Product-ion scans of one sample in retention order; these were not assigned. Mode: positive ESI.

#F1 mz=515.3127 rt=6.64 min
{86.1025, 7.9%},{104.1115, 51.2%},{140.0687, 3.4%},{146.9845, 20.1%},{313.2684, 6.0%},{459.2478, 100.0%},{460.2518, 11.7%}

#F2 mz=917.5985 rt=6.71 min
{104.1114, 16.3%},{266.2860, 13.0%},{339.2857, 54.0%},{340.2853, 15.0%},{433.2110, 12.2%},{438.2953, 50.7%},{439.2928, 19.3%},{460.2780, 16.6%},{462.3050, 21.5%},{480.3100, 100.0%},{481.3139, 42.9%},{482.2678, 44.4%},{482.3585, 21.0%},{483.2637, 16.1%}

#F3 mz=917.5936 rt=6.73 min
{104.1135, 30.2%},{106.0613, 13.4%},{137.0941, 15.0%},{199.0254, 15.4%},{438.2976, 56.8%},{462.2981, 38.1%},{480.3112, 100.0%},{481.3018, 24.3%},{482.2529, 63.3%},{482.3539, 60.3%},{483.2694, 29.0%},{544.3294, 14.8%},{595.2626, 13.4%},{805.5439, 13.6%}

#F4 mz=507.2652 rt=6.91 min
{91.0576, 4.8%},{104.1114, 48.6%},{105.1101, 7.9%},{125.0041, 21.8%},{176.9915, 11.9%},{181.0275, 6.7%},{184.0736, 100.0%},{195.0053, 7.9%},{240.0941, 6.1%},{269.0398, 12.8%},{296.0413, 4.9%},{313.2745, 9.3%},{447.2199, 6.3%},{466.2043, 4.9%}

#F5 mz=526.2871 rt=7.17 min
{104.1103, 5.3%},{124.9387, 6.2%},{125.0039, 6.8%},{167.9824, 14.6%},{180.9647, 3.8%},{184.0744, 100.0%},{185.0748, 6.2%},{185.9905, 3.8%},{198.9707, 3.5%},{285.2809, 3.4%},{341.3040, 9.4%},{465.2322, 37.2%},{466.2404, 9.0%},{526.2853, 14.7%}

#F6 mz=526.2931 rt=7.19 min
{86.1040, 5.0%},{104.1130, 8.8%},{124.9412, 4.7%},{125.0046, 4.3%},{135.0055, 4.8%},{167.9816, 15.3%},{184.0743, 100.0%},{185.0745, 10.6%},{341.3059, 16.2%},{342.2986, 5.5%},{354.3016, 4.3%},{465.2340, 27.8%},{466.2343, 5.9%},{526.2855, 5.8%}

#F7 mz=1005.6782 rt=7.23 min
{104.1099, 11.5%},{184.0738, 12.1%},{341.3227, 8.0%},{487.2911, 4.7%},{506.3658, 7.1%},{524.3679, 100.0%},{525.3738, 37.3%},{526.3778, 13.6%},{546.3542, 31.3%},{547.3536, 12.1%},{548.3568, 5.0%}

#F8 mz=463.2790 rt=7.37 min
{98.9890, 3.3%},{127.0171, 3.1%},{155.0126, 11.5%},{183.0418, 6.0%},{294.3141, 100.0%},{312.3244, 21.4%},{320.2007, 3.4%},{337.2725, 5.6%},{338.2682, 3.6%},{392.2832, 4.1%},{448.3091, 3.7%}

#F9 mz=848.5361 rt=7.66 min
{135.0054, 10.7%},{146.9838, 32.0%},{184.0731, 37.7%},{597.4810, 14.2%},{598.4932, 10.0%},{671.5055, 25.5%},{672.5081, 19.7%},{673.5087, 10.2%},{721.4757, 20.5%},{780.5463, 100.0%},{781.5534, 44.2%},{782.5526, 18.8%},{807.9946, 20.4%},{848.5375, 14.7%}

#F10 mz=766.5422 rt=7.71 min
{146.9846, 14.5%},{184.0735, 100.0%},{185.0787, 12.1%},{205.1327, 4.8%},{237.1091, 5.7%},{265.2434, 8.5%},{300.8095, 5.1%},{339.2775, 5.0%},{361.1705, 5.0%},{365.1948, 5.0%},{556.2280, 5.0%},{625.5144, 14.0%},{627.5289, 8.6%},{758.5637, 6.1%}

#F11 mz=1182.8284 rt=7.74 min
{378.9867, 5.2%},{721.4852, 10.0%},{756.5308, 6.0%},{780.5460, 100.0%},{781.5469, 46.3%},{782.5552, 18.9%},{804.5317, 6.4%},{893.5678, 4.9%},{940.0502, 6.1%},{1010.6310, 5.0%}

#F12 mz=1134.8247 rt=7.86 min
{377.2662, 3.6%},{597.4771, 3.7%},{721.4728, 6.3%},{722.4698, 5.2%},{780.5483, 100.0%},{781.5571, 42.5%},{782.5582, 16.2%}

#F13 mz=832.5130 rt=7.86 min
{93.0749, 6.0%},{109.0716, 9.0%},{129.0560, 6.5%},{146.9823, 21.2%},{155.1094, 7.5%},{184.0735, 100.0%},{361.2497, 7.1%},{361.2741, 8.0%},{374.2694, 9.8%},{647.4869, 18.0%},{648.5020, 31.9%},{771.5035, 8.0%},{772.4943, 12.6%},{830.5482, 6.2%}

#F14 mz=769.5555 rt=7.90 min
{87.0520, 6.5%},{129.0934, 6.7%},{184.0720, 100.0%},{185.0794, 6.1%},{203.1619, 6.0%},{269.1051, 5.7%},{476.3048, 6.6%},{625.5208, 18.6%},{626.5154, 6.1%},{627.5189, 12.3%},{628.5345, 9.4%},{755.5140, 6.6%},{758.5656, 18.4%},{760.5838, 6.6%}

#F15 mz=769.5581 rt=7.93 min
{184.0329, 6.4%},{184.0734, 100.0%},{185.0736, 10.8%},{204.0864, 7.0%},{205.1558, 5.3%},{249.1530, 5.6%},{425.1105, 6.4%},{625.5286, 7.4%},{626.5264, 5.4%},{627.5273, 12.5%},{628.5267, 7.4%},{722.4454, 6.2%},{758.5605, 18.7%},{759.5656, 19.9%}

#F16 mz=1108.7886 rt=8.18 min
{721.4793, 7.0%},{722.4786, 3.6%},{778.5261, 3.8%},{780.5506, 100.0%},{781.5540, 43.7%},{782.5569, 11.7%}

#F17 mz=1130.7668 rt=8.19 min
{431.2528, 4.5%},{721.4804, 15.0%},{726.5458, 4.4%},{745.4883, 4.9%},{780.5515, 100.0%},{781.5546, 23.9%},{782.5576, 14.9%},{802.5555, 4.7%},{804.5477, 50.6%},{805.5455, 21.2%},{806.5573, 21.2%},{807.5703, 8.5%},{830.5806, 4.5%},{1130.7812, 15.3%}

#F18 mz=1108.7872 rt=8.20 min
{721.4751, 7.3%},{780.5497, 100.0%},{781.5508, 42.5%},{782.5627, 11.5%}

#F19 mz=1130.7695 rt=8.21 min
{721.4798, 5.6%},{722.4859, 8.0%},{759.5679, 5.6%},{778.5259, 5.2%},{780.5468, 100.0%},{781.5438, 41.7%},{782.5618, 15.5%},{783.5669, 6.3%},{804.4812, 6.2%},{804.5516, 20.0%},{805.5490, 8.1%},{806.5609, 15.5%},{806.6251, 5.2%},{1130.7688, 14.4%}

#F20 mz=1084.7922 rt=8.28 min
{721.4757, 11.7%},{722.4999, 5.2%},{723.4922, 4.3%},{754.5219, 4.6%},{756.5444, 4.1%},{779.5416, 3.0%},{780.5512, 100.0%},{781.5540, 42.6%},{782.5526, 13.0%}

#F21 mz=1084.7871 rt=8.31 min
{597.4867, 4.4%},{721.4742, 9.0%},{722.4765, 4.2%},{780.5474, 100.0%},{781.5566, 45.8%},{782.5560, 17.1%}

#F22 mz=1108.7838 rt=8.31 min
{146.9868, 5.3%},{721.4736, 5.5%},{780.4490, 3.9%},{780.5499, 100.0%},{781.3499, 3.1%},{781.5629, 48.2%},{782.5536, 23.8%},{783.5605, 3.5%},{804.5622, 3.5%},{805.5488, 5.6%},{806.5562, 10.1%},{808.5897, 7.2%},{1106.7632, 3.9%},{1108.7899, 4.9%}

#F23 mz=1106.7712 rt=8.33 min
{184.0733, 3.1%},{457.3118, 3.4%},{597.4890, 3.5%},{721.4788, 12.5%},{723.4586, 3.7%},{780.4718, 5.3%},{780.5497, 100.0%},{780.6756, 3.3%},{781.5479, 40.7%},{782.5749, 10.4%},{805.5425, 3.1%},{1103.5881, 3.2%},{1106.7842, 7.9%}

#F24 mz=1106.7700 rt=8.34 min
{86.0995, 3.2%},{146.9802, 7.6%},{184.0639, 4.1%},{597.4917, 4.1%},{721.4696, 10.5%},{722.4774, 8.2%},{723.4773, 3.4%},{778.5520, 4.2%},{780.5474, 100.0%},{781.5490, 36.6%},{782.5657, 7.8%},{807.5668, 4.3%},{828.5342, 3.7%},{1106.7578, 7.6%}

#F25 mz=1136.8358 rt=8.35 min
{86.1001, 4.7%},{184.0729, 9.7%},{721.4791, 18.2%},{758.5545, 9.9%},{780.5511, 100.0%},{781.5571, 57.4%},{782.5405, 12.9%},{805.5688, 7.7%},{806.5676, 6.5%},{807.5865, 8.4%},{808.5934, 5.9%},{809.6283, 4.5%},{891.6066, 4.5%}

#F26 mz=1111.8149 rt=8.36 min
{140.0693, 5.7%},{184.0722, 14.1%},{274.0645, 6.0%},{721.4816, 13.5%},{724.4928, 5.3%},{754.5322, 5.4%},{780.4526, 9.2%},{780.5591, 100.0%},{781.5582, 90.6%},{782.5585, 22.0%},{783.5771, 7.0%},{806.5568, 29.6%},{808.5660, 6.8%}

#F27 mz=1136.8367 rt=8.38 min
{721.4780, 7.8%},{780.5516, 100.0%},{781.5513, 47.6%},{782.5546, 13.4%},{783.5634, 6.2%}

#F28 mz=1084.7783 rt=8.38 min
{587.3376, 3.4%},{721.4651, 10.1%},{739.4210, 4.2%},{780.5509, 100.0%},{781.5573, 48.3%},{782.5526, 17.4%},{783.5543, 6.0%},{1082.7618, 9.0%}

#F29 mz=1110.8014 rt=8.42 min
{721.4753, 6.8%},{722.4835, 5.2%},{778.5260, 4.5%},{780.5487, 100.0%},{781.5557, 39.4%},{782.5600, 17.9%},{807.5632, 5.3%}

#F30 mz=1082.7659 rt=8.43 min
{133.0859, 7.2%},{146.9823, 7.1%},{161.1199, 5.3%},{184.0726, 8.9%},{448.3969, 5.2%},{551.5101, 5.3%},{721.4870, 10.1%},{722.4701, 4.3%},{754.5339, 5.2%},{780.5485, 100.0%},{781.5508, 53.8%},{782.5497, 20.5%},{783.5776, 5.0%},{855.5103, 4.3%}

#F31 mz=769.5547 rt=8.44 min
{133.0911, 4.7%},{177.1121, 6.7%},{184.0742, 100.0%},{249.1728, 4.9%},{597.4896, 4.7%},{625.5209, 7.3%},{626.5295, 7.2%},{627.5353, 18.7%},{628.5356, 5.2%},{721.4869, 5.7%},{758.5712, 17.5%},{759.5628, 10.0%},{760.5807, 6.0%},{767.5737, 5.2%}

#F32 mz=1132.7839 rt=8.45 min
{184.0726, 10.5%},{259.1207, 5.4%},{403.1782, 5.0%},{721.4785, 11.4%},{726.5604, 5.2%},{758.5795, 8.9%},{759.5592, 5.3%},{780.5516, 100.0%},{781.5574, 24.7%},{782.5718, 8.1%},{804.5311, 5.8%},{804.5845, 6.8%},{828.5629, 14.6%},{829.5305, 6.1%}

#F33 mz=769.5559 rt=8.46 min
{125.0017, 5.7%},{146.9840, 6.2%},{184.0739, 100.0%},{185.0794, 12.1%},{250.1766, 4.5%},{482.3297, 4.4%},{597.4854, 6.0%},{625.5199, 9.6%},{626.5330, 6.3%},{627.5266, 15.5%},{628.5309, 6.9%},{721.4744, 5.3%},{758.5706, 22.7%},{759.5722, 17.5%}

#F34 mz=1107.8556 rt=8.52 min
{205.1448, 5.4%},{721.4736, 5.6%},{722.4904, 6.6%},{778.5369, 7.3%},{780.5490, 100.0%},{781.5507, 40.5%},{782.5635, 24.5%},{804.5319, 8.8%},{807.5592, 6.6%}

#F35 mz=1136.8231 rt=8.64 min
{117.0981, 6.3%},{184.0679, 7.6%},{759.5366, 7.0%},{771.4833, 6.4%},{780.5484, 100.0%},{781.5415, 37.0%},{782.5508, 12.2%},{806.5737, 9.8%},{809.5662, 7.1%},{848.5311, 5.1%},{866.5897, 6.6%},{964.5491, 5.2%}

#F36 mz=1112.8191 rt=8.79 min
{332.1472, 3.6%},{411.2110, 3.8%},{651.1271, 3.9%},{721.4736, 10.3%},{780.5519, 100.0%},{781.4620, 4.3%},{781.5485, 52.4%},{782.5489, 19.0%},{783.5519, 5.3%},{806.5739, 3.9%},{828.5560, 6.3%},{829.5891, 4.9%},{835.6797, 4.4%},{837.7127, 4.6%}

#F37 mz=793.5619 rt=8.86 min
{88.0517, 8.4%},{103.0803, 7.1%},{133.0891, 7.3%},{164.0141, 7.4%},{177.1185, 8.0%},{184.0743, 100.0%},{191.1301, 10.3%},{605.5527, 12.4%},{606.5494, 7.3%},{651.5408, 13.3%},{758.5710, 13.2%},{780.5454, 13.5%},{790.5432, 9.6%},{793.5736, 11.5%}

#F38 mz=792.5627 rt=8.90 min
{184.0755, 100.0%},{185.0799, 7.9%},{186.0761, 4.5%},{191.1311, 7.2%},{249.1703, 4.7%},{605.5576, 6.3%},{606.5429, 4.7%},{651.5271, 8.0%},{652.5198, 6.6%},{653.5496, 7.1%},{758.5620, 5.5%},{780.5516, 11.7%},{781.5500, 6.3%},{790.5414, 14.1%}

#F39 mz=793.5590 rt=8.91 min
{89.0643, 8.3%},{133.0929, 12.3%},{184.0754, 100.0%},{185.0775, 19.6%},{186.0793, 9.0%},{191.1285, 18.3%},{651.5507, 15.0%},{653.5613, 10.7%},{758.5921, 12.0%},{759.5645, 11.2%},{780.5555, 21.4%},{781.5388, 7.6%},{790.5266, 10.4%},{791.5179, 10.7%}

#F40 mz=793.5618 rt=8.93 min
{133.0943, 8.3%},{147.1025, 11.5%},{159.1353, 6.3%},{177.1166, 6.3%},{184.0738, 100.0%},{185.0768, 11.4%},{191.1269, 12.6%},{651.5248, 12.5%},{652.5304, 9.7%},{653.5419, 12.1%},{758.5516, 9.4%},{780.5463, 21.3%},{790.5453, 11.1%},{791.5446, 8.2%}

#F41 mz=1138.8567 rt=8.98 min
{367.1579, 3.2%},{721.4490, 4.9%},{721.4834, 4.7%},{780.4510, 4.1%},{780.5531, 100.0%},{781.5500, 46.0%},{782.5552, 10.7%},{783.5572, 4.3%},{804.5325, 4.7%},{806.5707, 3.2%},{807.5746, 3.1%},{828.5463, 5.9%},{829.5480, 3.8%}

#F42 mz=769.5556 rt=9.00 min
{133.0862, 5.0%},{177.1159, 5.4%},{184.0747, 100.0%},{185.0755, 5.7%},{270.9840, 5.0%},{625.5146, 9.5%},{626.5210, 7.1%},{627.5298, 54.6%},{628.5363, 30.7%},{629.5423, 6.5%},{758.5644, 20.8%},{759.5715, 15.9%},{766.5690, 6.8%},{767.5151, 5.6%}

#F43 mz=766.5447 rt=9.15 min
{103.0800, 7.5%},{133.0882, 6.7%},{146.9855, 11.4%},{177.1169, 3.2%},{184.0737, 100.0%},{267.2698, 3.3%},{269.2244, 3.7%},{341.3043, 16.8%},{342.3134, 5.8%},{361.2698, 5.3%},{597.4722, 3.6%},{625.5347, 6.0%},{627.5286, 23.7%},{628.5351, 10.9%}

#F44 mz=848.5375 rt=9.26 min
{89.0662, 9.2%},{133.0918, 12.5%},{146.9814, 17.5%},{184.0746, 21.9%},{205.1405, 9.1%},{213.1084, 10.0%},{575.5000, 11.1%},{597.4906, 19.0%},{598.4808, 13.0%},{721.4747, 34.0%},{722.4818, 27.1%},{780.5463, 100.0%},{781.5484, 30.5%},{782.5563, 11.4%}

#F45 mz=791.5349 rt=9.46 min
{133.0887, 5.2%},{146.9841, 12.5%},{147.1036, 6.2%},{159.1402, 4.3%},{164.0090, 15.4%},{184.0753, 100.0%},{205.1414, 4.5%},{213.1093, 4.6%},{605.5483, 6.4%},{649.5217, 11.5%},{651.5317, 5.8%},{653.5480, 7.1%},{747.4840, 6.0%},{780.5493, 7.5%}

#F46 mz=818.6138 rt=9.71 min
{86.1035, 3.3%},{133.0850, 3.6%},{184.0756, 20.9%},{191.1300, 6.3%},{213.1095, 3.3%},{360.3206, 4.7%},{481.2811, 100.0%},{482.2889, 30.9%}

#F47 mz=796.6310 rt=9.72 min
{146.9834, 10.0%},{184.0745, 100.0%},{185.0727, 7.8%},{191.1263, 8.9%},{338.3387, 6.8%},{339.1841, 8.2%},{347.1781, 70.6%},{348.1745, 13.5%},{403.2365, 60.2%},{404.2424, 18.0%},{459.3001, 25.8%},{460.3058, 10.5%},{653.5365, 12.5%},{654.5695, 7.7%}

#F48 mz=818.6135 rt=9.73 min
{147.1059, 6.8%},{184.0731, 32.6%},{185.0760, 4.9%},{191.1283, 5.9%},{199.0928, 4.0%},{205.1374, 3.3%},{213.1110, 4.2%},{360.3203, 4.2%},{430.2331, 3.2%},{477.3289, 3.1%},{481.2825, 100.0%},{482.2887, 24.8%},{483.2961, 4.8%},{757.5186, 3.7%}

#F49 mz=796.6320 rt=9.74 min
{95.0899, 6.0%},{133.0869, 8.9%},{146.9834, 6.9%},{164.0088, 7.3%},{184.0741, 100.0%},{335.1809, 4.5%},{347.1759, 32.0%},{348.1783, 9.7%},{403.2361, 28.2%},{404.2425, 18.2%},{459.3034, 13.4%},{623.4880, 4.4%},{653.5450, 6.3%},{755.5025, 5.7%}

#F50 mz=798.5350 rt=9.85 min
{164.0137, 10.1%},{177.1186, 11.1%},{184.0759, 100.0%},{185.0775, 15.4%},{191.1266, 6.5%},{199.0687, 5.1%},{341.1581, 5.3%},{417.2463, 9.0%},{459.3009, 9.6%},{755.5049, 6.5%},{756.5018, 5.1%},{757.5114, 6.9%},{796.5790, 6.1%},{798.5342, 8.3%}

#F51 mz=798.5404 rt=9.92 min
{87.0489, 6.9%},{145.1245, 6.2%},{147.1021, 10.9%},{164.0085, 11.8%},{177.1187, 9.3%},{184.0746, 100.0%},{185.0783, 12.5%},{191.1167, 7.2%},{253.1087, 6.6%},{263.1198, 6.9%},{337.2328, 6.5%},{414.2771, 10.5%},{621.3922, 6.8%},{798.5452, 7.8%}

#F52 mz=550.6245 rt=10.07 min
{99.0524, 4.8%},{110.1086, 4.0%},{229.0006, 3.7%},{279.0777, 4.1%},{282.2678, 4.2%},{291.1164, 3.7%},{319.1672, 4.2%},{335.1764, 4.6%},{437.2119, 5.0%},{463.2326, 3.8%},{547.3686, 4.2%},{548.4914, 4.1%},{548.6062, 4.8%},{550.6240, 100.0%}

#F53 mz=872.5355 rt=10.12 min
{86.1044, 10.8%},{146.9840, 17.4%},{177.1170, 13.1%},{337.1160, 10.3%},{559.5233, 13.2%},{621.4847, 27.8%},{622.4767, 19.8%},{623.5035, 8.9%},{745.4825, 27.6%},{746.4841, 11.7%},{804.5519, 100.0%},{805.5521, 34.9%},{806.5655, 47.2%},{807.5724, 20.5%}

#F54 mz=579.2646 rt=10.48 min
{123.0452, 7.5%},{135.0097, 10.3%},{142.9394, 17.8%},{144.9385, 6.1%},{164.9226, 100.0%},{165.0581, 6.6%},{166.9139, 6.5%},{175.0319, 9.2%},{179.0712, 9.0%},{193.0838, 7.4%},{278.9369, 6.1%},{281.1782, 6.4%},{282.2791, 14.6%},{459.3828, 6.1%}

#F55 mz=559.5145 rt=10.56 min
{90.9806, 4.7%},{101.0777, 4.7%},{110.1118, 3.4%},{132.9895, 3.6%},{162.0376, 3.0%},{180.0736, 3.5%},{216.9226, 5.2%},{218.9279, 3.0%},{237.1101, 4.1%},{282.2835, 4.1%},{357.1978, 3.1%},{361.1223, 3.0%},{557.4550, 5.9%},{559.5125, 100.0%}

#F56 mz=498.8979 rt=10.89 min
{90.9816, 7.3%},{115.0785, 5.9%},{158.9643, 25.6%},{176.0689, 8.0%},{195.1019, 11.0%},{197.0857, 5.6%},{207.9754, 5.3%},{208.1062, 5.3%},{226.9510, 100.0%},{237.1050, 12.2%},{254.1096, 6.2%},{263.1235, 5.4%},{497.2372, 8.0%},{497.2699, 5.6%}

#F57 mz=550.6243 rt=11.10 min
{123.0444, 5.9%},{135.0052, 4.9%},{142.9411, 13.8%},{158.9715, 5.8%},{176.0680, 3.4%},{216.9292, 3.7%},{237.1433, 3.1%},{261.1107, 3.0%},{298.3370, 4.3%},{311.1820, 3.2%},{379.1998, 3.1%},{406.2254, 3.2%},{550.6233, 100.0%}

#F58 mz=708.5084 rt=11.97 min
{195.1018, 5.4%},{267.1282, 4.9%},{439.2142, 4.7%},{495.2677, 56.2%},{496.2695, 12.7%},{551.3328, 100.0%},{552.3329, 31.9%},{553.3212, 5.7%},{607.3942, 83.0%},{608.4043, 33.4%},{609.4043, 7.1%},{663.4566, 66.9%},{664.4651, 25.7%},{665.4663, 5.7%}

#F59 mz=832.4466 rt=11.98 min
{90.9803, 8.3%},{143.1147, 6.2%},{146.9844, 7.9%},{158.9647, 14.0%},{159.1400, 7.3%},{173.0803, 17.1%},{184.0680, 7.9%},{226.9521, 100.0%},{370.2219, 7.2%},{560.5047, 13.6%},{561.5243, 7.1%},{647.5059, 9.3%},{772.4788, 7.5%},{830.5579, 7.9%}

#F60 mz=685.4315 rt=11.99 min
{609.3972, 0.5%},{685.4376, 100.0%}

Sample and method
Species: Mus musculus
Acquired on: maXis 4G
Treatment: taurocholic acid gavage
Extract: methanol-water (7:3)
Material: esophagus
Study: Bile acids gavage experiment
MassIVE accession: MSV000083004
